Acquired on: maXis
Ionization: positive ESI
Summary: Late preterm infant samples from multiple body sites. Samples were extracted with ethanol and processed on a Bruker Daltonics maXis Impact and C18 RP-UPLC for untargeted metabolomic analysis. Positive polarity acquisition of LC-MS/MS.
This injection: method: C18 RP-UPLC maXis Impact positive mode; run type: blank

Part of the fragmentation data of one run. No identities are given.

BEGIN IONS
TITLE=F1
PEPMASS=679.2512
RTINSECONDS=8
337.1053 54
338.1123 13
365.0752 4
365.1364 100
366.1396 17
END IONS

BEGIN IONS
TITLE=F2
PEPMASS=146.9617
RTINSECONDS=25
77.0388 23
95.0492 31
97.0082 5
105.0347 100
END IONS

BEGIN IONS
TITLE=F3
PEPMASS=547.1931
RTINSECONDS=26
233.0780 12
337.0456 4
337.1043 100
338.1089 23
339.1085 3
END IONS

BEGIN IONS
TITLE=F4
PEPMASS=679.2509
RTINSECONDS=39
337.1041 69
338.1093 8
365.0714 3
365.1364 100
366.1384 26
367.1382 6
END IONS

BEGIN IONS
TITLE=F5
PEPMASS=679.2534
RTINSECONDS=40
337.1054 58
338.1082 12
365.1365 100
366.1416 20
367.1440 4
END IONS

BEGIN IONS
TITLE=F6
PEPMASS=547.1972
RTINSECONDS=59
233.0782 13
234.0834 3
337.1054 100
338.1078 22
339.1089 4
407.0591 2
END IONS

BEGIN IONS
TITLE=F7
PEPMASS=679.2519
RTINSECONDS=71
337.1059 51
338.1112 10
365.0724 3
365.1371 100
366.1396 24
367.1411 3
END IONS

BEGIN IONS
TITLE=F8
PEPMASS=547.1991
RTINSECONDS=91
233.0790 16
337.1060 100
338.1091 26
END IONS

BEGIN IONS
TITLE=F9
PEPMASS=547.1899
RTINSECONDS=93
233.0776 17
337.0531 4
337.1051 100
338.1075 20
339.1142 3
END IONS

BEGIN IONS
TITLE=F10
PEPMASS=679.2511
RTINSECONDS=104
337.0487 2
337.1046 59
338.1081 11
365.1377 100
366.1417 26
367.1405 4
622.0176 2
END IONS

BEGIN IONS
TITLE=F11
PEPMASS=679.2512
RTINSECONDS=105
337.1053 54
338.1111 14
365.0555 3
365.1361 100
366.1404 25
367.1413 4
622.0284 2
END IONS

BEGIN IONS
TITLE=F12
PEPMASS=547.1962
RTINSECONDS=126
233.0801 11
234.0800 3
337.1055 100
338.1084 26
339.1111 2
END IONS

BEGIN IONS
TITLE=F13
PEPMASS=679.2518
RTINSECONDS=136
243.1018 3
337.1045 52
338.1084 13
365.0611 2
365.1369 100
366.1385 22
367.1410 3
END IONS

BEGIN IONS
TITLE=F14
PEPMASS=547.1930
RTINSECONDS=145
233.0793 15
337.1063 100
338.1103 20
339.1136 4
END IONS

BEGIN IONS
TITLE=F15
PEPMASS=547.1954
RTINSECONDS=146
233.0795 12
337.0288 2
337.1050 100
338.1066 17
END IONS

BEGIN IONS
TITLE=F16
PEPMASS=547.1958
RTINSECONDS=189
215.0281 2
233.0802 14
337.1054 100
338.1088 17
339.1142 2
END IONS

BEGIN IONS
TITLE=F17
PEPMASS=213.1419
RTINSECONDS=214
77.0402 10
95.0477 15
105.0334 100
106.0369 10
113.0172 22
129.0479 81
130.0488 12
145.0426 20
149.0586 35
195.1340 13
END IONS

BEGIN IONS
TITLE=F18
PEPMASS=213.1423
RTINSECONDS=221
95.0476 10
105.0335 69
106.0356 14
111.0346 14
113.0158 32
129.0473 100
131.0279 13
145.0424 23
149.0602 36
195.1308 10
END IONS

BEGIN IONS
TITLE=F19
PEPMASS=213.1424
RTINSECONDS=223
95.0482 11
105.0338 60
113.0168 29
129.0482 100
131.0256 15
145.0456 28
149.0587 40
150.0623 10
195.1315 17
213.1420 15
END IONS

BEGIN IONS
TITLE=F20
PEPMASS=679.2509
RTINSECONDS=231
337.1048 53
338.1076 12
365.1354 100
366.1407 27
367.1433 6
END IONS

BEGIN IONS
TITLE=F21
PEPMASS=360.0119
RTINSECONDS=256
105.0099 5
105.0333 88
106.0376 8
163.0755 100
164.0801 16
171.0127 4
END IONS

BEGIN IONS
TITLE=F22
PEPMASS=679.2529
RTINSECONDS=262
337.1054 54
338.1076 10
365.1380 100
366.1391 20
367.1392 4
END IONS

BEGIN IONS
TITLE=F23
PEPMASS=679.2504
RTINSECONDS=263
337.0600 2
337.1049 58
338.1086 9
365.1360 100
366.1405 22
367.1440 5
END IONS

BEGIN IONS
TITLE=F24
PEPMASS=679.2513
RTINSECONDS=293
243.0973 2
337.1060 62
338.1088 8
365.1359 100
366.1386 21
367.1416 3
END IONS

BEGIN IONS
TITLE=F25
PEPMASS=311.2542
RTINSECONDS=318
105.0337 74
149.0179 5
149.0603 100
152.0787 7
212.9841 5
215.0251 8
293.2408 20
294.2400 6
END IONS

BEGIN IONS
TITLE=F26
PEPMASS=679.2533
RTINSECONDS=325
87.0430 2
89.0606 4
102.0680 4
124.0817 5
133.0849 4
177.1127 5
337.1057 47
338.1096 10
365.1362 100
366.1395 22
END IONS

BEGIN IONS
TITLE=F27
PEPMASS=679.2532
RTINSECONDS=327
89.0584 4
102.0676 4
124.0793 4
133.0866 7
155.1006 2
337.1058 56
338.1093 11
365.1360 100
366.1400 21
367.1394 3
END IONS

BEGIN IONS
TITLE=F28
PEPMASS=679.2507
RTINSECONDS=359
337.1052 56
338.1083 11
365.1361 100
366.1388 24
367.1444 3
END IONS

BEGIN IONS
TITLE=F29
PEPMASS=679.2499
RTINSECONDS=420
337.0451 2
337.1063 50
338.1119 8
365.1363 100
366.1389 19
END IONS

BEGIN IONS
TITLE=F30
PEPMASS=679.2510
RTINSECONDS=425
337.1042 49
338.1055 9
365.1367 100
366.0824 2
366.1400 26
367.1426 4
END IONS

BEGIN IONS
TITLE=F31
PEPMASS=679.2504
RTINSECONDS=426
337.0635 2
337.1051 51
338.1085 11
365.1363 100
366.1401 25
367.1485 3
END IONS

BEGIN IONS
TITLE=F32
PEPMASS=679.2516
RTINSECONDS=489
337.1051 53
338.1089 13
339.1054 2
359.2832 2
365.1365 100
366.1395 30
367.1416 4
368.2872 4
368.7855 2
END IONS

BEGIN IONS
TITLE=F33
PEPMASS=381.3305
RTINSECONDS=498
111.0377 14
129.0483 52
130.0488 6
131.0291 7
145.0423 16
363.3183 16
365.2970 5
381.3300 100
END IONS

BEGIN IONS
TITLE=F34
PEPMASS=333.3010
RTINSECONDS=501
105.0337 22
106.0380 4
149.0602 100
150.0659 8
END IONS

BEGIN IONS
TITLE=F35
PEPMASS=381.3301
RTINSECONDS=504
113.0157 8
129.0480 32
130.0534 4
131.0289 4
145.0417 17
331.2177 5
363.3238 12
364.3201 5
365.2988 9
381.3316 100
END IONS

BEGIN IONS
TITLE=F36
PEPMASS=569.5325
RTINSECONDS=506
95.0170 2
131.0872 7
317.2530 9
318.2539 4
331.3038 6
566.6279 3
569.5347 100
END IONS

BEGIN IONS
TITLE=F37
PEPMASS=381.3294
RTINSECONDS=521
111.0373 5
129.0470 40
131.0273 5
145.0431 37
146.0435 4
347.2862 6
363.3188 19
364.3213 3
365.2985 9
381.3306 100
END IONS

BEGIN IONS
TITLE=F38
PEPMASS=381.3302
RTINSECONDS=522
111.0386 4
129.0474 33
131.0288 7
145.0440 14
146.0429 4
363.2864 3
363.3223 15
364.3191 4
365.2973 6
381.3304 100
END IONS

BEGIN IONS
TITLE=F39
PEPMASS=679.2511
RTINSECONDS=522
337.1058 50
338.1081 10
339.1093 2
353.2852 3
359.2821 2
365.1362 100
366.1390 25
367.1461 5
368.2862 3
END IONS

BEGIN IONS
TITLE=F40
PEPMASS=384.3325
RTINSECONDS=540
92.0538 5
129.0468 6
382.3251 7
384.3290 100
END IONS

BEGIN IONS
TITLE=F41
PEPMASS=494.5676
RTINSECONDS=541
494.5682 100
END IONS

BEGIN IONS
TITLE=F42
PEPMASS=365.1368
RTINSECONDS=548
243.1001 5
365.1376 100
END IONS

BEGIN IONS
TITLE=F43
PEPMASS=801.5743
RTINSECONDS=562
117.0923 89
184.0742 87
409.2620 100
467.3103 78
505.3336 61
554.3755 65
554.8748 57
679.4614 71
737.5043 90
795.5448 67
END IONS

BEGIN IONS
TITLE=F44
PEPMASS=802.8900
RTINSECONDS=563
184.0730 19
186.1250 17
380.2471 22
409.2678 20
438.2900 32
467.8069 17
505.3351 23
737.5041 30
795.5436 24
802.8896 100
END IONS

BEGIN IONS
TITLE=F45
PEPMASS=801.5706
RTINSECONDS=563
99.0816 64
117.0902 100
337.1087 56
389.2511 56
438.2918 70
438.7906 54
467.3127 57
496.3305 93
525.3492 59
795.5469 66
END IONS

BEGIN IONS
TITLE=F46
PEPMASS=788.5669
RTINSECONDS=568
99.0796 4
108.0862 11
115.0762 5
117.0924 9
137.1076 3
166.1278 5
175.1329 7
184.0733 100
185.0756 11
563.3776 4
END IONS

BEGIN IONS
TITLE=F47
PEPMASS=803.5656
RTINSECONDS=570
117.0915 12
380.2471 11
409.2662 12
438.2867 17
467.3093 22
496.3275 15
525.3503 18
737.5048 11
795.5440 14
803.5577 100
END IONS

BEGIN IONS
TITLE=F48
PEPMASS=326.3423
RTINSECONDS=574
116.9718 8
228.8929 7
233.9026 9
238.8776 8
251.9109 11
253.9085 7
256.8924 9
263.8935 9
284.3337 9
326.3414 100
END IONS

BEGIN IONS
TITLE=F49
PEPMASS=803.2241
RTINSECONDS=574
117.0914 10
175.1334 11
438.2885 18
467.3106 12
496.3304 15
505.3360 10
554.3784 12
621.4178 10
795.5490 14
803.2246 100
END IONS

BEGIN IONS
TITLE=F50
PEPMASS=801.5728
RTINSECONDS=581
117.0919 77
175.1353 82
409.2677 72
438.2873 61
467.3046 100
496.3263 81
525.3499 70
554.3715 57
679.4604 59
737.5009 74
END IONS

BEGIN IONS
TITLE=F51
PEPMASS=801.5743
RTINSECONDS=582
117.0913 76
380.2472 86
409.2671 55
438.2856 82
447.2899 100
467.3083 82
496.3300 90
505.3342 60
525.3472 96
621.4157 56
END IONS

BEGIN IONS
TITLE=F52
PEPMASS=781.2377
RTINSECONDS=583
87.0431 17
117.0910 27
157.1224 17
175.1344 29
184.0737 100
299.0638 15
355.0751 25
356.0692 21
357.0668 20
431.0931 16
END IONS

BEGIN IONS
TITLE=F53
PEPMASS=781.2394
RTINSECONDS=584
108.0854 16
117.0917 39
184.0735 100
223.0674 14
299.0619 19
355.0723 35
356.0708 23
357.0662 25
359.0223 16
371.1015 18
END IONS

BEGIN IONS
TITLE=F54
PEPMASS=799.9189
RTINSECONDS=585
380.2459 100
409.2699 91
438.2879 82
447.2901 94
467.3109 84
496.3299 86
496.8331 72
525.3524 74
554.3687 67
554.8729 67
END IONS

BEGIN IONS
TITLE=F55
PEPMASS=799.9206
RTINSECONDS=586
117.0911 86
409.2702 100
438.2865 75
467.3103 62
496.3339 93
525.3503 59
525.8526 74
583.3948 56
583.8950 55
795.5399 58
END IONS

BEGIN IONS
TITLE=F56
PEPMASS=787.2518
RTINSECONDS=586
108.0848 14
117.0914 14
157.1230 6
166.1282 9
175.1329 19
184.0739 100
195.1506 8
233.1751 8
337.1042 6
737.5040 6
END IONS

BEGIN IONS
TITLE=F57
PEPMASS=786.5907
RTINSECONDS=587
108.0859 12
117.0906 11
137.1064 9
157.1250 9
166.1294 7
175.1342 12
184.0740 100
186.1255 8
195.1488 10
233.1753 9
END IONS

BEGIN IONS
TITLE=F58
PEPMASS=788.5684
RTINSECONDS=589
108.0854 29
117.0906 33
137.1066 18
157.1232 21
166.1260 12
175.1323 35
184.0736 100
233.1744 15
337.1047 10
621.4202 11
END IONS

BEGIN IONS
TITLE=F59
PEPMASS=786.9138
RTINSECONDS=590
99.0802 11
108.0861 20
115.0753 14
117.0906 20
137.1076 11
157.1208 11
166.1283 12
175.1322 19
184.0735 100
233.1754 10
END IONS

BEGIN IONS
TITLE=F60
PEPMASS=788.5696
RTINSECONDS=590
108.0860 27
115.0750 15
117.0908 46
137.1075 14
157.1223 15
175.1341 36
184.0735 100
233.1760 27
679.4570 14
737.4910 16
END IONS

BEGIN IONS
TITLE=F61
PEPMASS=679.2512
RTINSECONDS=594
243.0968 2
337.1038 53
338.1087 10
365.1358 100
366.1406 30
367.1407 3
677.4751 3
677.6838 5
END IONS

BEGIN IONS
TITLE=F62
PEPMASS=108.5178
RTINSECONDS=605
97.0096 100
101.9469 56
102.9557 57
106.0144 88
END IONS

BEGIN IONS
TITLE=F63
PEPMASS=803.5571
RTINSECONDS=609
117.0916 15
438.2903 17
467.3102 19
496.3327 16
525.3539 19
554.3723 19
583.3990 11
737.5074 12
795.5421 15
803.5574 100
END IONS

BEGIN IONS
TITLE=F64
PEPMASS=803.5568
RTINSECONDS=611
117.0910 17
409.2677 15
438.2898 21
467.3116 20
496.3354 14
525.3558 15
554.3729 15
737.5012 16
795.5463 17
803.5581 100
END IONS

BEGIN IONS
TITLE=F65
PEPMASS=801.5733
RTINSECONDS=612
117.0910 97
175.1334 100
409.2697 76
438.2900 92
467.3114 81
496.3321 74
525.3527 96
554.3759 93
621.4182 87
679.4588 72
END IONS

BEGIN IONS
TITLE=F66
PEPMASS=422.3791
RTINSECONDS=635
105.0320 5
115.9646 6
134.0960 8
152.9980 4
180.9912 8
336.2695 13
337.1034 4
337.2727 8
365.1384 5
422.3797 100
END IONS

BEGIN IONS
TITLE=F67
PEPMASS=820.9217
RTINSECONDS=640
117.0912 100
157.1223 51
175.1323 83
186.1228 61
438.2900 50
447.2945 67
467.3139 80
505.3364 59
525.3514 78
554.3738 76
END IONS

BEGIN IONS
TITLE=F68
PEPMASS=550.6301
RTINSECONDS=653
549.3651 4
549.4492 22
550.4542 9
550.6309 100
END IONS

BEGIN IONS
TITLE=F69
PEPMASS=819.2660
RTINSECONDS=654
117.0906 87
175.1326 87
186.1247 97
409.2707 100
467.3094 69
496.3324 91
525.3558 80
554.3742 88
583.3935 78
795.5514 70
END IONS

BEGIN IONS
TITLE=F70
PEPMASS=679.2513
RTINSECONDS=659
115.9635 3
133.9758 3
337.0127 2
337.1058 46
338.0519 3
338.1068 8
365.1370 100
366.1400 26
367.1433 4
677.4672 3
END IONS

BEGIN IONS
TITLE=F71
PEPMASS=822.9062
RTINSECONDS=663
409.2726 19
438.2860 26
467.3090 27
467.8086 17
496.3356 22
505.3349 17
525.3546 24
554.3788 21
737.5045 17
822.9058 100
END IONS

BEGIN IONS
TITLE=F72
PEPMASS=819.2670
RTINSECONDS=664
117.0915 70
175.1329 50
186.1251 49
380.2508 49
409.2678 70
438.2900 74
467.3108 100
496.3326 53
505.3339 55
554.3734 59
END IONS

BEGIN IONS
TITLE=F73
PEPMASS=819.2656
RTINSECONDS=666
117.0906 100
409.2667 94
438.2906 94
447.2989 65
467.3100 72
496.3258 69
505.3299 68
525.3517 85
621.4161 60
737.4997 59
END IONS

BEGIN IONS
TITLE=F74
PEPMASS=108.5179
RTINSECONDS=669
57.9370 100
92.9484 45
97.0083 75
101.9481 94
102.9554 49
106.0133 49
END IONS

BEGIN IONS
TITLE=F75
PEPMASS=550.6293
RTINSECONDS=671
133.9745 4
237.1146 3
550.6292 100
END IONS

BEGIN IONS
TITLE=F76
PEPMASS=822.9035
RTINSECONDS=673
438.2867 25
467.3098 21
496.3289 17
525.3562 21
554.3703 18
583.3923 18
621.4189 17
679.4655 19
795.5461 17
822.9031 100
END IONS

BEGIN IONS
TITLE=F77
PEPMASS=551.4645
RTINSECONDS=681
115.9642 13
117.9589 5
549.3493 4
551.4650 100
END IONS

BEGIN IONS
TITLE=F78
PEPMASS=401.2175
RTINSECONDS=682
115.9635 21
133.9749 21
147.1172 27
248.0701 28
264.1037 26
352.6801 100
353.1810 38
353.6796 33
354.6787 13
399.3105 37
END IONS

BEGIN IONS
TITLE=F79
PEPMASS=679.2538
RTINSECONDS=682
337.1042 51
365.1371 100
366.1383 23
495.2645 98
551.3288 97
552.3342 36
607.3916 100
608.3928 33
663.4548 67
664.4579 36
END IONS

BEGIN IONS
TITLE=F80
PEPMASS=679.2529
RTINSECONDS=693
337.1075 56
338.1052 10
365.1361 100
366.1408 29
367.1448 4
551.3308 4
677.4779 4
END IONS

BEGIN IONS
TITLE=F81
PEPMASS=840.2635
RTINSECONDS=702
157.0995 48
175.1322 56
380.2447 60
409.2596 48
438.2856 100
467.3085 84
496.3308 52
525.3530 86
554.8803 48
583.3951 58
END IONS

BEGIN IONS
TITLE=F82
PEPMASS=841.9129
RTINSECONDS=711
215.1480 7
409.2631 14
467.3108 14
467.8135 8
525.3544 8
525.8527 11
554.3642 8
583.3863 8
737.5051 8
841.9175 100
END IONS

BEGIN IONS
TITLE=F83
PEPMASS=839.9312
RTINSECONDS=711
99.0797 65
175.1323 68
233.1780 67
409.2693 93
438.2900 68
447.2939 63
467.3147 61
496.3340 100
525.3536 61
583.8945 76
END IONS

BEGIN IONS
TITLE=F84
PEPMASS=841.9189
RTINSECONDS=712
117.0901 8
409.2686 10
438.2908 14
467.3147 12
496.3275 12
525.3569 8
525.8545 6
583.3945 7
612.4141 7
841.9173 100
END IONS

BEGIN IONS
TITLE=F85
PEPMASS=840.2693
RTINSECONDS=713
380.2489 54
438.2871 97
438.7902 57
447.2950 75
467.3084 100
496.3303 68
525.3544 94
525.8518 60
737.4980 57
795.5473 59
END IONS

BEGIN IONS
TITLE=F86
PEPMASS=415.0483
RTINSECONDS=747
105.0333 39
149.0606 100
150.0634 8
150.9842 16
168.9953 9
195.0084 5
212.9858 7
230.9977 6
239.0004 26
283.0258 24
END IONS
